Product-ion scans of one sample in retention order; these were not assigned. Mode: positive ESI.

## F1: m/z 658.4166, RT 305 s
89.0577 6
126.0549 5
133.0849 27
177.1103 11
198.0750 4
199.1251 5
227.1431 17
247.0718 5
253.1628 5
265.1848 10
271.1742 8
287.1530 5
297.1202 7
297.1885 5
299.1311 5
315.2021 10
316.2083 5
345.1275 6
355.2698 7
359.2280 5
361.2251 6
429.2205 7
447.2861 6
461.2894 16
491.2978 6
507.3314 6
579.3900 4
614.4218 5
623.3741 26
624.3867 16
625.3939 9
641.3850 9
642.3934 4
655.3231 13
656.4253 6
658.4219 100

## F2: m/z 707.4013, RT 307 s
77.0224 2
95.0835 1
133.0898 1
161.0579 1
165.1301 1
177.1135 2
203.1045 1
256.1334 1
259.1694 5
299.1383 1
319.2252 1
319.2695 1
331.7594 1
337.2547 4
355.2629 6
356.2718 2
373.2728 3
374.2823 3
377.2474 1
391.2854 5
392.2828 3
408.3106 2
409.3033 2
413.2251 2
413.2664 9
447.2354 1
484.2317 1
511.2172 2
516.1859 1
525.2903 3
703.3808 2
703.4473 2
704.4195 1
704.4512 1
705.4249 2
707.4000 100

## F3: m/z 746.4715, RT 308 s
89.0588 36
113.0608 11
117.0889 13
121.0351 12
133.0852 19
227.1438 17
241.1314 16
265.1165 13
267.1138 18
281.1310 25
285.1179 11
297.1247 24
299.1391 36
315.1974 16
353.1935 12
355.1382 16
357.1604 11
411.8356 11
429.1632 12
457.1617 46
458.1676 17
461.1923 35
528.9924 20
569.3173 20
662.8091 14
664.0237 13
665.2600 15
667.3047 13
686.3069 11
711.4533 31
712.4394 12
712.5162 11
725.8777 12
743.3024 89
744.3130 24
746.4681 100

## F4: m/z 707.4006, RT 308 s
87.0444 2
107.0725 2
110.9129 3
135.0812 2
195.1114 2
203.1074 6
215.1839 2
233.0797 3
247.1305 3
253.0906 2
259.1678 13
261.1823 3
298.1902 3
303.1942 3
316.2017 2
319.2175 2
337.2588 3
348.7086 2
355.2544 6
356.2635 2
373.2638 2
391.2838 4
392.2816 3
405.1623 3
408.3118 5
413.2662 13
437.2407 2
450.2974 2
591.3380 2
596.2353 2
615.3685 2
636.7638 2
695.2594 2
704.4530 4
704.5422 2
707.3991 100

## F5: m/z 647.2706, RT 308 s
129.0681 5
143.0330 7
188.0233 4
189.1308 5
197.0378 4
214.1098 8
224.1013 5
225.0922 5
226.1077 8
241.1349 7
255.1135 7
256.1141 6
268.1245 5
271.0980 5
271.1487 9
272.1101 5
299.1408 46
300.1440 17
301.1155 9
311.1318 6
321.1359 4
327.1334 6
351.2811 6
374.1734 4
384.1338 7
414.1757 7
429.2302 4
436.0554 6
442.1660 4
442.2014 5
443.1834 6
480.2920 5
567.3127 5
611.3263 4
644.9119 5
647.2703 100

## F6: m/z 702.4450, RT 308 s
89.0597 43
133.0844 22
147.1178 10
149.1363 11
159.0974 20
177.0950 12
183.1181 13
232.1320 17
271.1739 14
281.1277 11
297.1240 10
337.2536 28
349.2456 10
355.2624 19
356.2601 13
359.2100 10
370.0984 10
373.2920 12
384.2262 9
391.2872 26
408.3081 9
413.2843 12
450.7940 14
466.2240 17
488.7176 11
511.7337 16
525.2887 14
551.2632 12
555.2551 12
557.7861 9
585.6814 12
667.4124 34
692.1744 14
694.2437 15
699.3174 10
702.4465 100

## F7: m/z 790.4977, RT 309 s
87.0437 22
89.0583 41
117.0913 21
133.0844 55
159.1022 21
173.1297 31
201.0886 26
201.1306 27
232.1210 21
240.1224 22
255.1870 28
259.1645 34
299.1402 46
300.1491 23
315.1994 45
341.0941 26
362.9673 22
380.1018 38
385.2614 38
413.2669 21
414.2612 23
495.7721 22
505.8806 21
525.2794 26
529.3179 21
556.7757 26
569.3105 28
613.3369 41
688.6696 21
751.0234 24
755.4655 25
756.3628 24
756.4478 27
777.3203 26
779.4044 26
790.4973 100

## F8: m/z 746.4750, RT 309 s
77.9094 13
137.0952 11
167.9991 13
176.1449 11
198.0638 13
199.8166 15
227.1448 15
241.1264 11
253.1315 14
255.1509 12
268.1106 11
279.1123 12
287.1099 13
299.1402 23
315.1991 16
331.1565 13
357.1443 15
374.1659 11
375.1935 13
385.1392 13
386.2402 12
407.0807 13
443.1892 12
445.2643 12
456.7028 12
457.1686 17
461.1995 32
553.3940 19
575.3188 11
599.2800 12
683.3560 12
738.3923 12
743.2903 12
743.4510 20
744.3091 15
746.4728 100

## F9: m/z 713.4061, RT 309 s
132.0977 11
149.0226 9
193.1948 11
203.1071 8
204.1080 14
225.0992 8
259.1148 11
259.1657 31
299.1361 28
301.1739 8
337.1115 8
343.1313 19
343.1649 11
346.1458 8
380.1177 9
382.1682 8
413.2639 100
414.2689 36
431.1731 26
433.2712 10
461.1692 9
463.3001 8
483.7039 9
518.7511 9
560.2683 8
601.2894 10
607.0841 10
611.3770 9
612.3087 11
651.2946 10
658.6296 9
685.2902 10
691.3861 14
709.4525 10
711.3511 10
713.4145 98

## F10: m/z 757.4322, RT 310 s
213.1385 4
227.1170 3
241.1310 15
242.1342 5
259.1660 9
287.1457 6
299.1353 36
300.1439 4
341.1556 3
369.1487 3
457.1583 5
474.1824 5
475.1698 100
476.1739 15
757.4378 34

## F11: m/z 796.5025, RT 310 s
137.0450 12
145.1077 14
174.0961 12
183.1033 12
188.0945 14
194.1284 12
198.0631 13
199.0923 15
215.1830 15
217.1571 16
239.1569 19
259.1409 16
259.1708 100
260.1737 17
273.9240 17
299.1473 12
321.1956 13
327.2623 12
343.1284 16
348.1342 19
355.1365 13
356.2448 12
371.2605 15
392.2823 31
399.2445 12
429.1769 15
441.2953 16
447.0327 14
463.2772 14
541.2637 13
560.1349 13
603.7638 15
643.2313 19
691.4200 12
776.6749 15
796.4993 59

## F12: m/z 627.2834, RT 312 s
89.0572 6
102.0693 7
150.0967 7
201.1018 9
203.1267 8
214.9310 6
228.0043 7
246.9250 7
257.0997 6
271.0743 7
276.1531 13
279.1192 6
285.1251 7
295.1454 8
297.1257 24
299.1341 7
333.9540 9
341.1396 10
351.1611 6
414.1747 6
417.1640 6
421.1650 6
470.2513 7
475.1667 6
477.9720 7
494.2786 6
507.2665 6
522.2198 6
543.3954 6
576.1921 6
607.4109 7
623.0630 13
624.0314 100
625.0298 10
625.2736 13
625.4363 7

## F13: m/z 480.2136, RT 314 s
116.0681 35
137.1319 45
166.0914 39
173.0730 35
191.0578 36
225.1678 34
229.1564 38
267.1677 36
277.0013 42
287.1377 92
287.1929 46
288.1560 42
299.1379 100
301.1407 35
310.1430 42
316.2853 57
341.0370 36
343.2807 32
345.2349 66
391.1473 43
396.2612 38
407.1368 32
417.1543 32
423.1663 59
423.2470 46
425.3079 35
429.1621 34
436.1306 34
440.9441 35
447.2764 68
457.1479 34
459.2204 39
461.3301 50
475.2044 35
477.2557 45
478.3280 43

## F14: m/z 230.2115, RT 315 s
84.9611 7
110.0692 6
114.0948 4
119.0136 6
148.0877 8
169.1304 6
202.2168 39
203.2223 7
211.1424 9
212.1980 17
230.2126 100

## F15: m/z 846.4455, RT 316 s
80.9138 4
89.0569 6
107.0835 5
111.0457 4
119.0842 68
120.0888 10
135.0791 28
136.0812 13
160.0094 4
177.1166 5
206.0366 5
217.1245 6
281.1365 24
282.1342 7
337.4055 6
358.1501 9
415.1585 6
415.2132 100
416.2075 34
432.2378 26
433.2447 10
437.1432 8
437.1941 68
438.1907 7
503.3899 5
522.1237 5
525.2303 5
559.2817 4
602.3547 5
607.2751 4
631.7849 5
682.8441 5
691.0337 5
788.8425 4
843.2028 6
843.2770 4

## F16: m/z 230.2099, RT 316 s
139.0294 11
149.0735 14
157.0743 8
185.2074 7
189.1192 8
190.0960 8
202.2175 31
203.2176 7
212.1974 37
212.2343 6
230.2123 100

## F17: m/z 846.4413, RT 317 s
115.0781 9
119.0854 100
120.0910 8
129.0491 10
135.0821 18
215.1246 10
274.1213 7
281.1369 20
282.1504 7
299.1262 9
337.1390 8
342.1212 10
347.1816 10
390.7054 9
399.1426 10
415.2088 85
416.2168 29
417.3090 8
431.1587 13
432.2427 30
433.2403 25
437.1929 39
441.1677 8
461.2298 7
516.9510 8
517.2185 8
534.8271 8
569.6970 14
588.1442 8
591.9609 11
630.9838 12
778.3015 9
802.1070 9
811.5261 13
836.5388 10
846.4456 12

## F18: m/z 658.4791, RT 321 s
87.0758 7
99.0796 13
117.0898 100
118.0934 11
127.1338 7
133.0856 9
151.1107 9
154.1049 11
159.1391 10
161.1301 9
165.0885 19
168.0257 7
175.1303 74
177.1037 8
225.1687 10
231.1596 12
233.1776 12
251.1792 15
257.1023 9
265.0488 8
277.1242 9
291.2151 10
292.2266 9
313.1423 9
329.1278 11
343.1302 32
343.9897 9
344.1323 10
350.2585 15
390.1569 11
395.1479 8
433.2340 9
442.2768 8
584.2650 9
642.0460 8
655.3389 9

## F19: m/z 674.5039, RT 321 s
95.0849 15
113.0938 20
117.0770 15
121.0986 15
131.0751 18
149.1344 17
175.1316 60
177.0861 12
201.1077 13
233.1678 20
255.2060 13
256.1727 12
294.1001 14
299.1252 12
317.2569 24
343.1377 15
345.1432 13
346.1801 18
357.1508 50
358.1505 15
360.1385 14
385.2100 14
460.3553 21
485.2269 14
498.3307 20
499.3402 42
500.3325 38
553.2647 18
565.2998 16
570.3339 14
620.6335 13
639.3877 12
652.4097 14
657.4844 16
672.7732 14
674.5088 100

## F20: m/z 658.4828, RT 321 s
81.0674 8
97.0604 8
99.0778 7
117.0898 100
123.0276 6
125.1315 7
150.1366 7
162.1155 8
165.0928 15
166.1011 6
175.1314 80
176.1434 11
184.2364 8
231.1501 7
233.1750 32
239.1186 7
291.2154 12
317.0266 7
324.8525 8
330.2203 8
343.1327 16
349.2549 7
351.1215 7
357.1625 13
367.2711 11
441.3232 6
465.3520 10
469.2340 7
502.2192 15
566.2838 9
599.4417 11
620.4053 7
623.3076 7
637.3542 7
655.3290 7
655.4042 8

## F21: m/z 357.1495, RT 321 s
81.0690 6
85.0265 6
98.1029 6
107.0834 12
109.1041 5
120.0849 5
121.0962 4
136.0699 4
141.0668 5
143.0856 4
147.1154 6
161.1358 8
164.1545 5
171.1139 5
181.1173 6
193.0509 9
194.1581 5
195.1335 7
231.2147 7
253.0791 4
254.1297 4
256.2182 5
257.2236 10
260.0028 4
289.2137 5
295.0501 8
315.1796 9
328.1904 5
332.1926 5
335.1440 4
339.2620 7
341.2476 4
349.1597 5
355.2435 4
355.2854 5
357.1468 100

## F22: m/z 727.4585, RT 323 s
137.1322 3
161.1234 4
167.0975 7
243.1862 3
254.1458 4
262.2221 3
292.6784 4
333.1859 3
335.1580 4
357.2765 15
358.2897 15
373.7083 4
379.0371 3
397.2570 3
415.2804 100
416.2809 19
417.2878 8
433.2921 42
434.2972 12
450.2564 4
469.2766 4
478.1452 4
506.3599 4
533.2609 5
591.5029 3
623.3392 4
662.5087 4
666.8546 4
698.3590 5
698.4131 3
704.3514 4
710.4258 4
714.3347 4
724.5061 7
724.9093 4
725.3212 4

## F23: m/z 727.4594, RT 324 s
132.0684 4
145.0999 4
165.0950 6
166.1265 3
185.1323 4
197.1334 3
249.0920 4
297.2398 3
315.2564 4
335.2253 4
337.2342 3
339.2157 4
357.2770 11
358.2844 11
397.2833 5
415.2804 100
416.2838 28
417.2820 4
433.2953 26
434.2927 9
437.1551 4
486.0378 4
492.2758 5
550.4080 4
575.8123 4
577.5875 4
595.3719 3
665.3940 3
666.3264 4
685.2781 3
703.1246 5
715.9100 6
720.2690 5
724.3874 5
725.3120 6
725.3397 5

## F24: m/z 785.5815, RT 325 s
133.0884 7
135.1173 7
141.0518 7
195.1360 7
205.1215 8
247.1671 12
275.1957 14
297.2563 6
326.8654 7
354.1505 7
357.2797 100
358.2768 46
375.2804 22
395.3138 7
407.1877 8
431.2291 11
446.3817 6
469.3567 9
474.2802 8
489.1703 7
593.2612 7
609.3137 7
616.8522 6
626.5272 7
644.0056 9
681.0208 7
707.4196 7
708.3879 6
733.8168 6
761.4244 8
768.1575 11
771.4124 6
777.4410 7
782.3524 8
782.4023 8
785.5891 10

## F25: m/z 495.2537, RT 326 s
94.0632 9
95.0867 9
107.0526 9
115.0727 11
156.0134 10
173.1321 15
175.1555 12
177.1671 12
190.1223 9
191.1172 9
204.1673 9
217.1617 11
223.1582 13
225.1122 9
233.1487 10
255.1639 10
259.8361 11
269.1705 10
316.2197 11
342.2109 12
355.2093 9
355.2655 11
357.2794 16
363.2475 11
405.1708 33
415.2324 12
431.1684 12
441.3286 11
442.1873 17
448.1480 11
460.3720 12
463.3353 17
471.1729 14
475.1950 21
489.1882 9
495.2579 100

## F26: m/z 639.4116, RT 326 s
87.0406 5
124.0653 8
141.0200 8
151.1469 6
164.9507 6
165.0902 100
166.0921 18
194.1356 6
203.1016 6
210.1137 5
254.1353 5
265.1502 6
280.1754 6
291.1702 8
314.1927 7
331.1895 6
341.1216 8
343.9837 5
399.1124 5
419.2458 6
427.3543 69
428.3607 29
429.3692 7
445.3737 15
447.3828 8
459.6744 8
519.1075 5
581.2215 6
585.3742 6
603.3219 5
610.2203 6
613.3367 9
631.3209 6
636.3495 10
637.4139 7
639.4069 6

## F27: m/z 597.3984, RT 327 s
81.0663 15
89.0611 10
133.0918 13
146.0960 10
155.1082 10
162.1100 15
175.1448 16
177.0391 20
179.1758 16
180.1773 11
184.8035 14
189.1643 25
201.1654 23
203.1846 19
215.1768 19
217.1587 10
241.1316 11
284.1793 10
299.1406 20
301.1813 16
302.1798 19
367.2830 10
367.3326 100
368.3342 34
384.3384 12
385.3445 47
386.3502 24
418.2650 12
475.2046 11
499.3070 12
543.3754 23
544.3743 14
561.3882 17
562.3918 14
595.2773 45
595.5674 13

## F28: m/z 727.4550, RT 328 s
113.0680 4
133.0723 4
135.1136 4
137.0814 4
150.1336 4
215.1797 5
246.1711 4
265.1212 4
284.9838 5
334.2633 5
337.2408 6
339.2263 4
357.2799 4
358.2812 13
371.1938 4
411.1973 4
413.2655 9
413.7058 4
414.2596 5
415.0941 5
415.2784 100
415.6516 5
416.2793 23
417.2858 5
433.2935 18
434.2971 4
470.2600 5
487.2193 4
500.2062 4
566.2855 4
644.3994 5
688.9682 4
703.2559 4
721.3074 6
722.3726 5
725.3376 7

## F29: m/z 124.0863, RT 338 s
108.0688 5
124.0860 100

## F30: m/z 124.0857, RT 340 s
107.0658 8
124.0847 100

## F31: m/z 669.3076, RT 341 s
94.0723 11
119.0865 12
124.0417 13
124.0826 13
151.0956 13
159.1172 10
163.0765 10
171.1189 12
191.1411 11
199.1497 15
204.0620 11
219.1242 13
227.1777 27
230.1581 9
242.0872 12
273.2208 11
357.1422 15
367.2354 15
402.6953 11
439.3353 11
446.2601 11
468.1850 11
506.2770 10
549.2738 19
558.6551 10
584.5902 11
599.3045 13
607.3019 13
624.0988 10
625.9966 10
662.8862 10
666.3604 28
666.4579 10
666.7250 12
667.3318 46
669.3145 100

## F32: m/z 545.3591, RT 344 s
89.0595 16
133.0834 8
164.0504 9
177.1150 17
199.1034 8
199.1703 11
205.0764 9
213.1482 11
217.0875 11
217.7906 12
239.1114 7
241.1304 8
243.1696 8
247.1711 9
252.1497 9
254.9185 9
263.2261 8
263.2665 8
276.1693 18
299.1363 8
310.2619 8
325.0876 9
351.2454 10
357.1472 9
383.1611 8
403.7035 11
429.4571 8
469.2451 11
485.2693 11
486.3163 10
499.1343 8
504.2158 8
526.1787 11
542.3078 19
543.3159 9
545.3655 100

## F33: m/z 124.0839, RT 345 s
90.9459 7
124.0862 100

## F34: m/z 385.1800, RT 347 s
93.0709 6
97.0977 6
118.0882 15
133.0828 5
139.0521 12
162.0116 10
201.1615 8
236.0930 7
249.0547 6
307.1255 11
312.1500 12
342.2026 8
361.0245 7
366.3028 6
367.3275 8
383.2292 9
383.3393 7
385.1823 100

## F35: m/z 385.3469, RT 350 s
81.0705 11
86.1045 11
109.1000 9
111.0451 11
118.0935 15
121.0884 8
121.1036 17
129.1244 18
147.1114 8
161.1250 7
163.1487 10
169.1206 14
186.0524 7
201.1579 7
210.1987 8
215.1701 8
227.1753 7
243.1070 11
257.2215 8
279.0031 8
288.0894 8
289.2604 24
295.1860 16
299.2205 11
311.2746 13
327.2479 9
341.2251 10
347.2947 8
360.2283 20
361.2180 9
367.3454 9
371.2400 9
383.1797 8
383.2556 26
385.3470 100

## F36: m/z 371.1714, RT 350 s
89.0592 82
133.0880 39
135.1178 46
137.0952 46
141.0364 66
152.1489 39
167.0287 36
172.9754 64
175.1095 55
190.9809 46
193.1940 34
201.0560 41
205.1930 38
209.1339 30
243.2091 36
249.1740 48
253.1056 38
253.2646 46
286.1634 34
311.9428 43
320.2187 70
328.2088 100
347.2058 48

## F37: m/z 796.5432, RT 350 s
90.0606 5
102.0650 4
133.0870 6
133.1057 4
165.0938 7
221.1337 4
239.0119 4
243.1417 5
273.2664 6
288.1604 4
318.1080 4
329.2051 4
374.1722 4
444.1505 5
449.2567 4
455.9594 4
457.3473 6
470.2244 4
477.1770 4
481.8136 4
531.3463 7
586.3442 4
629.3456 5
654.3583 4
691.0173 5
731.3612 4
748.9478 4
755.3817 4
783.6514 4
789.4434 5
790.0006 4
792.5953 5
793.3998 7
793.5134 4
793.5757 9
796.5494 100

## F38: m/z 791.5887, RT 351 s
87.0423 23
107.0886 33
117.0902 91
133.0833 31
157.1203 26
175.1273 29
177.1120 29
256.9575 24
277.0808 32
291.2166 40
297.1313 23
309.1938 22
357.1805 24
366.8101 23
379.0258 26
397.2312 22
401.1817 23
405.1727 23
426.2640 36
449.2150 33
483.2523 25
656.9700 24
690.4181 23
693.4835 29
695.4785 23
717.3951 22
724.3389 23
736.4144 29
743.3036 22
743.4043 22
759.6545 28
772.5002 22
782.7941 31
789.0130 40
789.4770 38
791.5958 100

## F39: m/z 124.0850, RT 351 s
83.0586 5
101.9470 8
107.0592 9
115.9639 8
124.0847 100

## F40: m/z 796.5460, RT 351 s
89.0604 5
105.0682 3
151.1438 3
165.0889 4
166.0895 5
219.1180 5
221.1283 3
229.0711 3
311.2386 3
371.1650 3
372.1840 3
393.2313 3
415.1815 3
427.3177 3
444.2053 4
447.3821 9
501.2549 3
504.3040 3
578.2337 3
595.6419 3
695.7422 3
704.1979 4
748.3008 3
772.4163 3
772.7778 4
783.3323 3
791.7766 3
792.4362 3
792.5787 4
792.9126 3
793.3701 4
793.5474 5
793.9804 3
794.4863 4
794.9925 3
796.5510 100

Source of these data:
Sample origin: Homo sapiens
Mass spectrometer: maXis impact HD
Study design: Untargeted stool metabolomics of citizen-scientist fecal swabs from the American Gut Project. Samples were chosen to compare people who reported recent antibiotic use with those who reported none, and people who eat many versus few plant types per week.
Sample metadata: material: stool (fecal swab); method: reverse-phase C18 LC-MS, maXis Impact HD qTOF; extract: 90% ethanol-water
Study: American Gut Phase 1 - Metabolomics
Accession: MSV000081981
